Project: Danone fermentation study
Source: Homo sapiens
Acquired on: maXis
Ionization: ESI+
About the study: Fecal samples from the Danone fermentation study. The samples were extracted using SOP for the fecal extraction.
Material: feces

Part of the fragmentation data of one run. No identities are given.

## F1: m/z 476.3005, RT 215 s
{88.0373 20, 99.0848 9, 131.0865 8, 135.0816 11, 143.0954 10, 147.0802 8, 151.0368 8, 168.1087 8, 171.0296 8, 187.1088 7, 206.1028 11, 211.1258 12, 227.0208 7, 227.1263 9, 231.1073 11, 267.1528 13, 272.1411 8, 290.1486 8, 325.2500 14, 341.0242 10, 343.1482 9, 354.2451 11, 355.1010 8, 361.1677 9, 365.1389 10, 371.1843 10, 371.2685 14, 412.2926 13, 421.2161 14, 423.7675 8, 425.2431 8, 430.2960 10, 441.2813 8, 458.2932 8, 474.2736 10, 476.2995 100}

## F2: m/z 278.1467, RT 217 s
{85.0299 5, 135.1165 4, 137.0970 10, 138.0986 4, 142.0630 16, 155.1078 100, 156.1074 4, 163.0716 6, 166.0608 4, 172.0491 4, 185.0851 9, 190.1584 4, 199.8819 5, 201.0953 31, 202.1041 4, 202.1845 4, 203.0902 6, 206.0568 5, 208.0764 5, 210.1019 31, 211.0638 11, 219.0916 5, 221.1097 25, 229.0734 22, 230.0776 4, 244.0854 6, 245.0887 4, 247.0857 76, 248.0903 13, 249.0851 8, 254.0171 4, 256.0756 5, 259.1036 5, 259.1736 4, 265.0956 9, 266.8435 4}

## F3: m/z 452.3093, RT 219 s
{83.0829 38, 96.0901 45, 111.0769 91, 125.0820 43, 125.0979 46, 139.0781 96, 149.1402 62, 157.1009 38, 167.1101 39, 185.1183 38, 201.0939 40, 226.1450 59, 253.1949 40, 259.1577 59, 262.2184 44, 278.1519 50, 287.0996 38, 297.1304 43, 317.1993 39, 327.1050 51, 329.1609 38, 331.1582 41, 338.1480 40, 347.2735 39, 393.2252 59, 406.3035 57, 408.3053 45, 417.2765 57, 431.3283 51, 432.2570 43, 433.2460 68, 435.3044 60, 449.2599 100, 450.0975 48, 450.2233 80, 450.2983 78}

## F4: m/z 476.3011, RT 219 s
{88.0374 22, 123.0800 3, 134.0634 3, 142.0310 2, 145.0576 4, 147.1179 3, 171.1154 2, 193.1206 3, 227.1294 2, 243.1407 3, 251.1278 2, 267.1560 3, 272.1251 3, 277.1873 2, 281.1523 9, 297.1400 3, 305.1768 2, 325.2523 5, 331.1635 7, 335.2486 3, 349.1376 3, 371.2590 15, 372.2614 3, 389.2652 3, 395.2720 3, 414.3067 2, 430.2961 16, 431.2973 6, 441.2119 3, 441.2567 2, 443.2259 2, 459.2450 3, 460.2666 3, 473.3030 2, 474.2282 3, 476.2995 100}

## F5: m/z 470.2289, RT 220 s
{89.0605 5, 107.0722 4, 118.0675 4, 143.0844 4, 147.1162 4, 161.1295 5, 162.0904 7, 163.0796 5, 166.0954 4, 171.0992 4, 191.0777 4, 202.1098 4, 209.0889 5, 213.0911 5, 213.1430 5, 219.1742 6, 226.1084 7, 251.1289 10, 269.1561 4, 281.2026 4, 285.1264 6, 293.0818 5, 313.1513 5, 317.1562 9, 345.1458 100, 346.1016 6, 346.1501 33, 375.1906 4, 377.1628 4, 448.9327 4, 449.2524 4, 467.2166 9, 467.2715 12, 468.2577 4, 468.3150 15, 470.2303 35}

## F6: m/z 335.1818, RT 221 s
{91.0550 1, 95.0898 2, 105.0290 3, 106.0316 1, 109.0664 1, 120.0803 2, 123.0974 1, 130.0659 2, 141.0681 2, 149.0584 8, 150.0609 13, 155.1009 1, 158.0931 1, 178.9761 1, 184.1304 1, 202.1265 1, 209.1644 1, 215.1337 2, 218.1876 2, 233.1120 2, 243.0911 1, 251.1675 1, 253.1431 2, 259.9767 2, 267.1160 1, 280.1330 1, 288.1272 1, 301.1390 2, 304.2080 1, 306.6799 1, 307.0955 1, 313.1410 1, 316.2572 3, 318.2873 1, 333.1716 3, 335.1827 100}

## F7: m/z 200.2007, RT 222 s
{81.0673 8, 88.0365 5, 106.9938 4, 109.1002 7, 116.1051 8, 126.1315 10, 131.0291 5, 137.0907 4, 147.0305 4, 155.0111 6, 158.9595 10, 161.1050 9, 165.0435 9, 182.0315 4, 182.1515 4, 182.1880 25, 183.1909 6, 194.0374 7, 200.2023 100}

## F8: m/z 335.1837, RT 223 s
{101.0604 1, 106.0381 1, 109.1034 1, 130.0478 1, 137.0938 1, 149.0607 7, 150.0644 5, 151.0687 2, 177.0578 1, 183.0511 1, 185.0855 1, 197.0154 1, 200.1356 1, 206.1201 1, 215.0244 2, 215.1758 1, 249.1473 1, 253.0771 1, 253.1864 1, 272.1194 1, 289.2090 1, 300.1612 1, 311.0912 1, 315.1415 1, 316.2699 1, 317.9921 1, 318.2048 1, 319.1954 1, 325.7358 1, 326.6967 1, 327.1725 1, 329.1314 1, 333.1037 2, 333.1666 2, 333.2107 1, 335.1836 100}

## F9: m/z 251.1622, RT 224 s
{95.0899 5, 111.0529 3, 111.0836 3, 126.0954 3, 129.0703 4, 133.0520 3, 133.0969 4, 135.0777 3, 137.0611 4, 141.0230 5, 143.1065 3, 154.0666 3, 165.0928 4, 166.0828 3, 168.1068 3, 174.1418 3, 186.0919 4, 188.0906 4, 191.0915 3, 192.1413 4, 197.0487 5, 200.0818 4, 201.0354 3, 206.9140 3, 207.0534 4, 207.1145 3, 209.0157 4, 209.1590 4, 219.0931 4, 230.0888 3, 233.1481 7, 235.1400 6, 235.1770 4, 238.1523 4, 249.1021 3, 251.1626 100}

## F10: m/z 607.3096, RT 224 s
{123.0475 13, 143.1134 22, 150.0941 14, 163.0605 16, 180.1030 100, 181.1053 19, 194.0852 16, 218.1339 13, 286.1275 21, 293.1171 13, 301.1557 30, 303.1703 63, 304.1740 28, 309.0963 14, 315.1311 27, 317.1470 14, 330.0981 30, 337.1110 23, 339.1021 15, 351.2136 19, 365.0991 13, 428.3037 13, 435.7364 13, 439.0726 14, 482.1449 18, 482.2274 64, 515.1575 14, 525.3274 15, 549.6713 15, 568.4854 16, 587.3738 15, 588.2431 13, 593.2558 17, 604.3435 27, 604.3843 23, 607.3184 88}

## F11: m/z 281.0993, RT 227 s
{93.0661 4, 98.9760 4, 107.0874 6, 115.0520 4, 119.0067 6, 119.0896 6, 125.0954 5, 127.0747 5, 130.0687 4, 133.1004 13, 155.0286 6, 156.0766 5, 165.0786 4, 188.9248 4, 195.0652 9, 197.1502 4, 205.1294 6, 206.1206 4, 211.0823 4, 219.1357 4, 219.1774 6, 220.0965 7, 221.0583 7, 236.1718 4, 245.1531 4, 252.1230 4, 253.0736 4, 261.1802 4, 263.1637 7, 264.0952 5, 265.2385 6, 266.1238 5, 271.0753 4, 279.1772 6, 279.2007 4, 281.1006 100}

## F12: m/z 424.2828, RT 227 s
{114.0636 6, 121.0995 2, 135.1139 2, 147.1183 2, 159.1171 3, 160.1224 2, 169.1237 2, 172.1091 3, 183.0938 2, 197.1339 3, 199.0725 2, 207.1380 2, 209.0795 2, 216.0375 2, 223.1248 2, 224.1552 2, 243.1387 3, 254.7555 2, 267.1247 2, 277.2192 2, 287.1884 2, 308.0725 2, 308.1962 7, 311.2230 3, 316.8267 2, 337.1960 2, 371.2578 3, 387.2498 2, 389.2768 2, 404.2322 2, 405.2390 4, 406.2733 12, 407.2712 6, 421.2942 2, 422.2637 6, 424.2836 100}

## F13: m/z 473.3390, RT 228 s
{93.0684 11, 97.0617 12, 159.0859 11, 162.0695 21, 171.0408 13, 179.0783 12, 183.1013 12, 187.1519 12, 197.0914 16, 217.1059 12, 223.1545 12, 235.0731 18, 241.0837 14, 265.1386 16, 270.1422 13, 273.1277 12, 277.1518 13, 287.1169 12, 293.2124 12, 309.1491 43, 310.1239 13, 310.1542 23, 389.2842 11, 409.2743 22, 410.2698 11, 421.2839 17, 430.2735 15, 438.3031 19, 439.2824 16, 440.2800 12, 453.1208 13, 453.1852 11, 454.2483 14, 470.3159 12, 471.3212 23, 473.3378 100}

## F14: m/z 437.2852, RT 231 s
{112.0897 6, 118.0537 6, 119.0896 8, 123.0409 8, 123.0811 14, 147.0801 6, 153.0911 7, 168.0975 6, 172.0738 6, 173.1258 6, 174.0613 7, 183.1007 7, 188.1134 8, 193.0925 7, 199.1508 6, 207.1717 7, 215.0859 6, 215.9730 6, 216.0732 6, 225.1833 8, 231.1346 9, 233.1019 6, 279.1585 9, 284.0493 8, 290.1613 7, 308.1959 7, 315.1288 6, 355.0995 6, 392.2825 7, 401.2838 7, 419.2664 10, 423.2905 7, 425.2048 7, 427.2305 7, 435.2382 77, 437.2869 100}

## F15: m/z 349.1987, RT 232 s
{99.0432 6, 111.0898 8, 113.0946 5, 136.0849 7, 159.0859 6, 164.0751 8, 167.0700 9, 167.1095 7, 185.1305 6, 190.0925 11, 191.0973 6, 192.1232 6, 203.1292 9, 205.1773 7, 217.0938 8, 234.1664 5, 261.1529 6, 261.2068 6, 270.1635 5, 275.2091 8, 277.1884 8, 290.2089 7, 291.1495 13, 292.1690 8, 306.2068 6, 314.2098 5, 315.1960 6, 317.2058 5, 326.1024 6, 328.0667 6, 329.1533 7, 330.7889 6, 332.2338 7, 334.2164 6, 347.1780 18, 349.1987 100}

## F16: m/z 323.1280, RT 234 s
{91.0540 4, 109.1028 4, 112.9893 3, 115.0557 6, 128.0595 3, 141.0955 3, 158.0782 3, 161.0579 5, 163.0758 8, 165.0594 4, 175.0794 7, 175.1476 4, 176.0830 20, 176.1083 3, 178.0793 10, 180.9959 3, 191.0899 3, 193.1018 10, 197.0143 6, 203.0882 3, 205.0633 4, 215.0243 9, 220.0791 4, 221.0951 5, 223.0773 3, 245.0939 4, 261.1165 3, 265.0836 4, 281.1176 100, 282.1224 26, 289.1783 3, 291.1056 5, 306.2073 8, 321.1669 3, 321.2242 5, 323.1293 35}

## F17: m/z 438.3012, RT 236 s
{102.0571 3, 107.0831 3, 117.0919 9, 123.0403 3, 124.0743 4, 139.0748 4, 144.0418 7, 167.0686 4, 213.1110 7, 214.1623 3, 227.1263 6, 231.1252 4, 242.0742 3, 245.1419 6, 252.1363 3, 264.1649 3, 267.1070 3, 295.1218 5, 322.2160 10, 323.2230 3, 337.2160 4, 375.1593 4, 378.8090 3, 385.2269 3, 399.0764 4, 401.2189 4, 401.2476 4, 419.2672 4, 420.3016 4, 421.3078 5, 423.2142 4, 435.2316 7, 435.2695 7, 436.2435 10, 436.2741 16, 438.2992 100}

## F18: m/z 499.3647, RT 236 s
{112.0851 20, 113.0767 4, 141.0923 4, 153.1330 4, 155.1120 4, 181.1206 5, 208.1003 5, 235.0891 5, 242.1484 4, 243.1455 4, 261.1100 100, 262.1089 29, 265.1819 4, 277.2133 4, 326.1315 4, 326.1955 5, 331.2459 5, 345.1830 4, 350.9741 4, 374.1629 5, 388.2849 7, 395.4851 4, 404.3260 4, 449.3076 5, 459.3333 6, 465.2793 5, 467.1902 4, 467.2816 4, 467.3123 6, 480.3109 4, 484.3336 4, 485.3343 5, 496.2606 6, 496.3421 11, 497.3549 13, 499.3648 53}

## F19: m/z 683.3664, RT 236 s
{126.0931 14, 178.0854 19, 192.1045 15, 194.1173 32, 204.0948 40, 220.0951 28, 222.1143 10, 266.1033 84, 267.1074 14, 293.1905 39, 303.1707 100, 304.1773 15, 319.1998 32, 329.1823 16, 330.1941 12, 337.1065 23, 338.1098 13, 341.8652 10, 347.1615 9, 358.0680 9, 365.1360 50, 366.1366 33, 367.1497 12, 371.1803 10, 373.1793 12, 391.1860 75, 392.2035 15, 407.1909 9, 424.1455 10, 443.2257 12, 470.2727 26, 497.2540 10, 665.3628 11, 680.3812 14, 681.3754 23, 683.3618 33}

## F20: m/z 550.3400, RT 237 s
{155.1093 6, 162.0744 5, 167.0706 8, 181.1089 6, 221.1270 5, 227.1511 5, 233.1613 5, 261.1093 9, 267.1582 5, 311.1870 5, 314.1060 5, 314.2590 5, 337.1125 8, 339.1198 6, 361.2577 5, 370.2781 9, 388.2844 71, 389.2952 14, 395.2690 5, 398.2341 5, 407.2584 5, 442.2740 5, 444.2915 5, 451.2574 6, 480.0961 5, 480.2970 5, 494.3330 5, 532.3193 12, 533.2473 6, 533.3237 9, 534.3135 6, 534.3482 10, 547.3232 6, 548.2734 5, 548.3829 12, 550.3403 100}

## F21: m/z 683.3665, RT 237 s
{120.0820 18, 176.0924 16, 178.0922 14, 194.1159 58, 210.1124 22, 220.0991 34, 231.1448 12, 243.1096 13, 266.1007 89, 267.1045 25, 293.1820 13, 303.1696 74, 304.1630 15, 319.2076 15, 329.1802 13, 333.1713 18, 337.1049 15, 338.1113 22, 357.2229 20, 365.1421 53, 366.1377 64, 370.1882 14, 371.1789 14, 391.1868 100, 392.2031 23, 417.1428 13, 443.2285 23, 447.2458 14, 465.1867 14, 621.3636 12, 649.3693 14, 680.2539 14, 680.3423 19, 681.2303 15, 681.3301 22, 681.3657 25}

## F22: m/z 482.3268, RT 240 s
{104.1064 4, 109.0668 2, 123.0441 2, 123.1031 2, 125.0969 2, 134.1083 2, 151.1061 2, 161.1009 1, 178.9459 1, 184.0797 2, 184.1107 2, 189.1256 2, 205.1198 2, 234.0817 1, 234.1206 1, 254.0247 2, 260.1461 1, 306.2213 2, 315.0616 1, 322.2244 2, 339.1635 1, 348.2322 5, 349.2461 3, 362.2380 1, 437.6612 2, 446.3069 7, 447.2894 2, 464.3161 100, 465.2242 1, 465.3216 33, 466.3190 5, 467.3363 2, 479.2458 2, 480.2180 2, 480.2920 8, 482.3269 93}

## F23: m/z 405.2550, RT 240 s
{83.0859 20, 92.8809 12, 119.1153 10, 125.0966 56, 143.1069 15, 147.0837 12, 149.0987 11, 149.1183 9, 169.1033 10, 183.1110 16, 185.1360 12, 189.1150 27, 191.0702 11, 196.1189 15, 211.1051 9, 211.1450 12, 217.1438 99, 218.1508 20, 227.1233 23, 231.1483 10, 245.1389 65, 266.1028 11, 305.2330 19, 306.2314 11, 309.1881 10, 310.1898 11, 315.2168 11, 321.2193 11, 323.2099 10, 323.2415 28, 351.2305 44, 369.2398 79, 370.2289 20, 387.2464 100, 388.2480 42, 403.2318 16}

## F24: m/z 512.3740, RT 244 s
{84.0810 3, 109.0651 18, 110.0701 4, 125.0939 5, 126.0938 3, 133.0926 3, 135.0796 3, 137.0963 5, 147.1175 6, 150.0659 3, 161.1346 3, 173.0939 4, 175.1494 3, 185.1308 3, 199.1431 3, 225.1238 4, 275.0918 4, 328.0691 3, 331.1693 4, 332.2128 3, 335.2362 3, 342.1528 3, 342.2816 3, 350.2010 3, 353.2533 3, 370.2720 3, 388.2850 100, 389.2866 25, 390.2924 5, 404.7085 3, 457.2670 3, 493.3390 3, 509.2269 3, 509.2986 11, 510.3302 8, 512.3743 78}

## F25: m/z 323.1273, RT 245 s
{91.0557 3, 107.0487 3, 115.0513 3, 143.0481 3, 149.0581 4, 160.0515 5, 161.0591 8, 162.0636 3, 175.0721 7, 176.0800 12, 177.0581 4, 178.0793 16, 179.0829 3, 180.0986 3, 189.1280 3, 193.1016 16, 194.0756 3, 194.1033 3, 205.1021 3, 210.1028 3, 220.0886 3, 221.0911 4, 222.0656 3, 222.1017 4, 234.0674 3, 249.0879 13, 265.0841 7, 266.0922 5, 281.0730 4, 281.1164 100, 282.1222 20, 291.0971 3, 308.1102 3, 321.1664 3, 321.2412 4, 323.1240 18}

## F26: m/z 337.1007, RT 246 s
{81.0674 1, 83.0868 1, 110.0614 1, 135.0762 1, 136.1167 1, 139.1120 1, 140.1460 1, 159.1176 1, 165.0702 1, 167.0706 3, 179.0804 1, 188.1059 1, 190.0795 1, 191.0743 1, 191.0972 1, 192.0964 1, 194.0724 1, 203.1007 1, 210.1522 1, 219.0811 1, 221.0831 1, 222.0625 1, 237.1241 1, 269.1149 2, 275.1631 1, 281.1184 12, 287.1220 1, 291.1102 1, 297.0922 1, 297.1450 1, 302.1736 2, 318.1709 1, 318.2474 1, 327.2266 1, 335.2169 5, 337.1056 100}

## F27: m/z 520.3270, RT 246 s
{114.0551 4, 125.0989 5, 130.0502 4, 132.0616 7, 137.0598 11, 173.0941 4, 177.1289 8, 180.0860 4, 182.1115 3, 213.1560 4, 223.1458 4, 225.1766 3, 227.1241 4, 255.0914 4, 259.1797 3, 268.2113 4, 278.0989 4, 326.2258 4, 361.2514 5, 388.2870 16, 389.3088 4, 442.3005 4, 443.2797 7, 482.2914 3, 501.3684 5, 502.3347 4, 503.3074 15, 503.4016 5, 504.3032 5, 517.2404 5, 517.2856 5, 517.3330 5, 517.3703 5, 518.2804 5, 518.3337 5, 520.3288 100}

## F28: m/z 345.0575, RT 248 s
{105.0319 42, 107.0867 8, 109.0974 9, 113.0950 5, 123.0823 6, 135.0802 7, 137.0590 8, 153.0080 5, 154.0587 6, 155.1075 14, 163.0739 100, 163.1079 13, 164.0780 21, 164.1161 6, 165.0834 6, 169.1301 8, 188.0646 6, 204.9421 6, 207.0518 5, 244.1791 5, 256.2065 5, 257.0754 5, 272.0273 8, 291.1991 8, 293.2077 9, 308.2252 5, 309.2053 16, 311.1970 5, 325.1464 5, 327.1767 6, 329.1685 5, 330.0421 34, 336.2482 5, 343.1731 5, 343.2801 6, 345.0594 78}

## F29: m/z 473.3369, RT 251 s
{81.0686 6, 95.0843 5, 123.1176 8, 126.0885 5, 159.1244 5, 165.0853 4, 171.1308 5, 176.1253 5, 181.0510 6, 182.0508 5, 191.1421 6, 199.1489 6, 261.1081 5, 263.1949 5, 267.1158 5, 267.1693 4, 363.2606 4, 384.1228 4, 394.2734 4, 400.4754 4, 409.2760 5, 412.1549 4, 421.2688 9, 422.2758 9, 423.2796 4, 426.3045 8, 430.2946 5, 438.3062 8, 439.2794 10, 443.3265 11, 452.2983 4, 453.2426 8, 454.3214 7, 456.3113 8, 471.3025 6, 473.3394 100}

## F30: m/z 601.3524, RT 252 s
{107.0485 36, 108.0523 2, 133.0650 3, 147.0816 4, 148.0809 1, 189.1275 17, 190.1306 2, 265.1586 1, 283.1696 100, 284.1725 18, 285.1745 2}

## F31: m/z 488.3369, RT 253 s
{121.0654 2, 143.0890 2, 145.0999 2, 147.0803 3, 149.1328 3, 161.0957 4, 161.1305 16, 163.1107 3, 167.0689 2, 171.1074 2, 175.1494 3, 178.1198 2, 227.1249 2, 233.0818 2, 245.1413 2, 253.1994 3, 261.0386 4, 271.2037 19, 272.2018 3, 279.0543 2, 333.1743 2, 381.2820 9, 382.2861 4, 399.2820 2, 410.3037 12, 411.3113 7, 427.3318 2, 428.3157 51, 429.3209 20, 469.3042 2, 470.3250 7, 471.2653 2, 473.3193 3, 486.2594 2, 486.3182 3, 488.3383 100}

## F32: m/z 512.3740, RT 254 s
{84.0792 7, 109.0646 10, 122.0912 3, 131.0862 3, 138.0918 4, 143.1077 3, 147.1142 4, 149.0962 3, 157.1078 4, 181.1249 4, 183.0956 4, 191.1116 4, 199.1467 5, 201.1224 4, 202.1216 4, 277.1761 4, 349.2525 4, 353.2481 3, 366.2772 3, 367.2978 4, 370.2707 5, 388.2836 100, 389.2885 31, 412.2305 3, 475.3448 5, 481.2976 4, 491.3319 4, 492.3478 11, 493.3107 5, 493.3504 6, 497.3121 4, 509.2777 8, 509.3126 5, 510.3096 9, 510.3582 12, 512.3754 90}

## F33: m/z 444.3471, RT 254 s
{89.0573 6, 97.0623 6, 121.0983 8, 127.1155 6, 128.0758 12, 151.1120 5, 152.0659 7, 161.1295 7, 169.1046 6, 176.1266 5, 181.1181 7, 209.1541 6, 211.1263 8, 225.1502 5, 232.1757 6, 257.1864 7, 259.1423 5, 287.2482 7, 296.1374 5, 297.1792 10, 337.7491 6, 349.2122 5, 357.2905 5, 373.2370 13, 389.2084 6, 389.2549 5, 397.3110 12, 403.3041 5, 424.3310 9, 425.2118 6, 426.2975 9, 435.6874 8, 441.2489 6, 442.2755 12, 442.3679 7, 444.3465 100}

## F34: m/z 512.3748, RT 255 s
{84.0835 10, 97.0641 9, 99.0445 18, 109.0651 39, 123.0414 10, 138.0987 10, 149.0688 11, 159.1180 12, 167.1015 11, 197.1286 19, 203.1457 11, 214.1115 9, 291.1540 11, 293.1848 9, 353.1796 10, 361.1883 9, 367.2825 11, 369.2759 10, 370.2719 13, 388.1547 12, 388.2865 95, 389.2904 65, 417.2823 9, 469.2613 9, 475.3116 13, 478.2867 11, 492.3500 21, 493.1906 10, 493.3517 21, 495.3165 15, 495.3637 10, 509.3204 17, 510.2396 10, 510.2812 14, 510.3513 34, 512.3692 100}

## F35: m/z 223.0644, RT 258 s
{99.0782 14, 109.1008 16, 120.8386 21, 121.1004 16, 125.0973 13, 132.9269 12, 134.1070 15, 144.0802 14, 145.0989 12, 150.0531 16, 153.0448 21, 181.0510 13, 184.0889 16, 186.1335 11, 190.9963 40, 200.0587 21, 203.0184 12, 205.1580 19, 207.1560 11, 208.1001 11, 214.9836 15, 217.0332 15, 223.0631 100}

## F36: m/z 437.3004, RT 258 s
{83.0275 6, 91.0528 12, 99.0499 6, 109.0652 5, 132.0450 5, 141.0648 36, 141.0893 10, 143.1053 11, 154.1361 5, 155.1108 6, 165.1255 6, 169.0209 5, 170.0951 5, 173.8706 7, 217.0761 9, 226.1556 6, 238.1213 5, 241.1342 8, 245.0362 6, 273.2312 5, 308.1546 6, 318.9081 6, 319.1904 6, 321.1856 6, 331.2004 7, 340.1878 6, 360.1873 6, 402.2301 8, 415.1735 7, 416.2833 8, 417.2231 6, 427.2111 6, 435.2403 38, 435.2747 62, 435.3336 6, 437.3018 100}

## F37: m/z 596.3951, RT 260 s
{97.1059 9, 107.0834 8, 125.0803 8, 158.0941 8, 203.1054 13, 258.1593 10, 267.1516 8, 275.1782 11, 279.1966 19, 283.1470 8, 323.1469 11, 337.1033 9, 345.1874 12, 379.2054 13, 381.2035 11, 388.2739 11, 389.2868 10, 395.1974 9, 433.7034 8, 436.2688 9, 450.7869 9, 470.2758 11, 500.3198 9, 558.3728 18, 560.3708 9, 567.3236 9, 576.3664 10, 577.3911 16, 578.3849 77, 579.3912 24, 580.3842 10, 593.3327 38, 594.2872 9, 594.3642 29, 594.4044 26, 596.3903 100}

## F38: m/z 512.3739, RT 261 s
{81.0692 1, 109.0638 8, 123.1173 1, 125.0941 1, 145.1050 1, 147.1178 1, 153.0921 2, 161.1306 2, 165.1321 1, 187.1489 1, 197.1313 1, 204.1766 1, 209.1346 1, 235.0905 1, 240.1844 1, 246.1549 1, 259.0872 1, 294.1719 1, 369.2850 1, 370.2758 2, 371.2756 2, 388.2031 2, 388.2858 100, 389.2878 26, 390.2913 3, 453.3178 1, 471.3208 3, 472.3257 2, 477.3407 2, 495.3481 2, 497.3124 1, 509.2371 2, 509.3057 6, 510.2705 2, 510.3154 3, 512.3724 15}

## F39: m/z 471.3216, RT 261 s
{116.9958 5, 123.0420 7, 123.0777 6, 125.0940 6, 132.0907 9, 137.0589 5, 159.1217 5, 161.0985 9, 165.0919 7, 179.1574 6, 181.1039 5, 210.1201 10, 228.1356 6, 237.1460 8, 248.0527 5, 257.2005 5, 265.1787 9, 286.2438 6, 289.1021 6, 293.2221 5, 297.1496 6, 353.2651 5, 375.2713 7, 389.2791 7, 414.3312 7, 415.2816 5, 431.2711 6, 435.3158 5, 445.3083 6, 450.3178 5, 453.3099 17, 455.3186 8, 468.3556 8, 469.2411 7, 469.3413 10, 471.3221 100}

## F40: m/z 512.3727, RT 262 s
{81.0688 2, 89.0549 2, 99.0390 2, 107.0819 1, 109.0632 7, 149.0932 3, 159.1194 3, 167.1121 2, 177.1278 2, 178.1595 2, 193.1219 2, 223.1437 2, 301.2146 2, 353.2455 2, 367.2329 1, 370.2822 4, 371.2767 3, 377.2288 2, 388.2838 100, 389.2367 2, 389.2899 24, 390.2870 6, 423.2223 2, 477.2892 2, 486.3020 2, 492.3405 3, 492.7745 2, 494.3209 2, 495.2909 2, 495.3561 4, 497.2629 2, 509.3067 4, 510.2686 2, 510.3100 3, 510.3461 3, 512.3741 16}
